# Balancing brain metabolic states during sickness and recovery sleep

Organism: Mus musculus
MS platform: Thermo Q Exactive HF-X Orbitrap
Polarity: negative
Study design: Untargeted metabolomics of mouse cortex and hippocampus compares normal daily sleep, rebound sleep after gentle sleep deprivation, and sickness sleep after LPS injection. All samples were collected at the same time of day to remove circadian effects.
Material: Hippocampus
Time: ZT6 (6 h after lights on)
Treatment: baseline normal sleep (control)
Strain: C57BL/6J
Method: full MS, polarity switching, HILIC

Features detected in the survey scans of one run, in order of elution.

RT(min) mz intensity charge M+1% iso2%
12.45 512.8325 7.2e5 - - -
12.45 358.8379 5.3e5 - - -
12.47 178.9151 9.3e5 2 17 -
12.49 96.9600 5.6e5 - - -
12.50 101.0607 4.2e6 - - -
12.50 174.9146 3.1e5 - - -
12.50 450.8459 3.0e5 - - -
12.52 138.0195 3.8e6 - - -
12.54 129.0920 2.5e6 - - -
12.54 73.0294 2.0e6 - - -
12.54 174.9522 1.9e6 - - -
12.54 272.8875 8.7e5 - - -
12.54 116.9284 8.7e5 - - -
12.54 256.8714 8.7e5 - - -
12.54 403.8319 6.2e5 - - -
12.54 178.8841 3.0e5 - - -
12.54 174.9988 2.9e5 - - -
12.56 156.9301 6.0e5 - - -
12.56 156.9423 5.6e5 - - -
12.56 350.8670 3.6e5 - - -
12.58 174.9377 2.0e6 - - -
12.58 174.9523 2.0e6 - - -
12.58 276.8802 4.4e5 - - -
12.60 101.0607 4.0e6 - - -
12.62 93.0345 4.2e6 - - -
12.62 143.1076 3.4e6 - - -
12.62 129.0920 2.7e6 - - -
12.65 138.0195 3.7e6 - - -
12.67 174.9525 2.2e6 - - -
12.67 174.9769 7.5e5 - - -
12.67 156.9429 6.8e5 - - -
12.67 174.9439 4.4e5 - - -
12.67 174.9695 3.9e5 - - -
12.69 112.0515 1.6e6 - - -
12.69 174.9760 1.3e6 - - -
12.69 496.0264 1.2e6 1 11 -
12.69 174.9428 4.0e5 - - -
12.71 320.0621 9.1e5 1 16 -
12.71 302.0517 3.8e5 - - -
12.75 157.1234 4.3e6 - - -
12.79 218.8984 3.5e5 - - -
12.80 219.1753 3.5e6 - - -
12.80 237.9076 7.0e5 - - -
12.80 890.7872 4.6e5 - - -
12.82 93.0345 4.1e6 - - -
12.82 87.0451 3.2e6 - - -
12.82 174.9671 3.3e5 - - -
12.82 170.9970 2.9e5 - - -
12.84 174.9762 8.7e5 - - -
12.88 138.0196 3.7e6 - - -
12.90 87.0451 3.1e6 - - -
12.90 176.9607 2.9e6 - - -
12.90 129.0920 2.4e6 - - -
12.90 87.7320 4.4e5 - - -
12.92 93.0345 4.0e6 - - -
12.93 129.0920 2.5e6 - - -
12.93 174.9377 1.7e6 - - -
12.93 174.9440 4.9e5 - - -
12.93 534.8705 4.4e5 - - -
12.93 174.9703 3.1e5 - - -
12.95 166.9936 1.4e6 - - -
12.97 121.0294 4.3e6 - - -
12.97 112.9372 1.0e6 - - -
12.97 288.9011 4.0e5 - - -
12.99 138.0195 3.7e6 - - -
13.01 94.9903 4.2e6 - - -
13.01 143.1076 3.4e6 - - -
13.01 96.9695 2.4e6 - - -
13.01 73.0294 1.9e6 - - -
13.01 84.0090 1.9e6 1 5 -
13.01 174.9524 1.8e6 - - -
13.01 802.8053 3.5e5 - - -
13.01 207.1026 3.2e5 - - -
13.05 171.1390 1.8e6 - - -
13.08 219.1753 3.3e6 - - -
13.10 94.9903 3.9e6 - - -
13.10 317.8739 1.2e6 - - -
13.10 350.9088 4.7e5 - - -
13.10 196.9760 3.6e5 - - -
13.12 214.9366 1.9e6 - - -
13.12 174.9751 1.5e6 - - -
13.14 73.0294 1.9e6 - - -
13.16 138.0196 3.7e6 - - -
13.16 96.9695 2.5e6 - - -
13.16 112.0516 1.7e6 - - -
13.18 94.9903 4.2e6 - - -
13.18 219.1754 3.5e6 - - -
13.18 156.9500 5.3e5 - - -
13.20 121.0294 4.1e6 - - -
13.20 374.8661 7.8e5 - - -
13.22 101.0607 4.3e6 - - -
13.22 902.7587 3.7e5 - - -
13.23 174.9519 2.0e6 - - -
13.23 89.0244 9.5e5 - - -
13.23 174.9624 8.0e5 - - -
13.23 156.9425 5.9e5 - - -
13.23 156.9509 3.2e5 - - -
13.25 358.9065 7.5e5 - - -
13.25 165.0408 3.9e5 - - -
13.25 801.8219 3.5e5 - - -
